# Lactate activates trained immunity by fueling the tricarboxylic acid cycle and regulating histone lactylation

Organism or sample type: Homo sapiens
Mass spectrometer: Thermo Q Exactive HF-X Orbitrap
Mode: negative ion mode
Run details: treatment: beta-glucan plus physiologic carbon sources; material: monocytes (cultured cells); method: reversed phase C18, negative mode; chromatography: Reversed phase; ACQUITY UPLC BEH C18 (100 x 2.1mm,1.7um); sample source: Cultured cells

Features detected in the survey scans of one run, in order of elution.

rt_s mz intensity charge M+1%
555 136.992 9.3e3 - -
555 377.312 7.7e3 - -
555 333.208 7.5e3 - -
556 538.257 9.6e4 1 27
556 377.260 5.7e4 - -
556 421.300 5.6e4 - -
556 601.488 5.0e4 1 42
556 337.200 4.9e4 - -
556 392.256 1.1e4 - -
556 895.557 7.4e3 - -
557 353.201 1.8e5 1 15
557 481.202 1.5e5 1 32
557 529.332 4.1e4 - -
557 626.313 1.7e4 - -
557 617.276 1.6e4 - -
557 649.489 1.4e4 - -
557 435.296 1.3e4 - -
557 494.289 1.2e4 - -
557 457.275 1.0e4 - -
557 106.912 7.6e3 - -
558 387.216 6.4e4 1 23
558 301.218 6.0e4 - -
558 651.505 4.0e4 1 39
558 115.040 1.9e4 - -
558 455.203 1.6e4 - -
558 477.198 1.6e4 - -
559 255.197 3.3e4 - -
559 393.268 2.4e4 - -
559 205.197 1.9e4 - -
559 677.523 9.9e3 - -
559 445.261 7.8e3 - -
559 271.228 1.5e5 1 17
559 305.213 2.5e4 - -
559 407.284 2.1e4 - -
559 706.559 1.2e4 - -
559 523.238 1.1e4 - -
559 625.453 1.1e4 - -
561 469.266 1.1e5 1 22
561 456.254 6.6e4 - -
561 257.213 5.7e4 - -
561 360.222 5.2e4 - -
561 409.245 4.9e4 - -
561 421.280 4.1e4 1 20
561 220.147 2.7e4 - -
561 505.257 2.2e4 - -
561 645.534 1.5e4 1 48
561 663.508 1.2e4 1 42
561 351.201 8.2e3 - -
562 397.227 4.4e4 - -
562 423.195 3.4e4 - -
562 385.253 1.6e4 - -
562 311.260 1.4e4 - -
562 420.284 1.1e4 - -
562 368.281 8.4e3 - -
562 332.271 8.2e3 - -
563 411.216 9.1e4 - -
563 348.222 5.0e4 - -
563 675.506 4.9e4 1 46
563 328.232 3.8e4 - -
563 484.328 3.4e4 - -
563 339.255 3.1e4 - -
563 536.299 2.6e4 - -
563 291.201 1.5e4 - -
564 145.051 5.5e4 - -
564 419.302 5.1e4 - -
564 371.260 4.3e4 1 26
564 377.285 3.5e4 1 23
564 705.556 2.6e4 - -
564 423.261 2.1e4 - -
564 377.296 1.5e4 - -
564 894.553 1.3e4 - -
564 329.249 1.3e4 - -
564 415.247 1.2e4 - -
564 837.590 8.5e3 - -
564 377.238 7.6e3 - -
565 227.202 5.6e4 - -
565 423.269 2.2e4 - -
565 375.201 1.4e4 - -
565 416.302 1.3e4 - -
565 181.051 9.3e3 - -
565 383.257 8.5e3 - -
566 481.258 1.4e5 1 25
566 687.280 9.7e4 - -
566 627.505 8.1e4 1 44
566 363.216 4.5e4 - -
566 407.292 3.7e4 - -
566 755.268 2.1e4 - -
566 461.235 1.1e4 - -
566 94.991 9.4e3 - -
566 301.166 1.6e5 - -
566 445.222 6.2e4 1 21
566 100.934 5.7e4 - -
566 747.500 5.2e4 1 46
566 394.264 4.2e4 1 22
566 459.238 3.0e4 - -
566 472.241 2.3e4 - -
566 499.266 2.1e4 - -
566 663.279 2.0e4 1 35
566 241.012 1.8e4 - -
566 459.290 1.6e4 - -
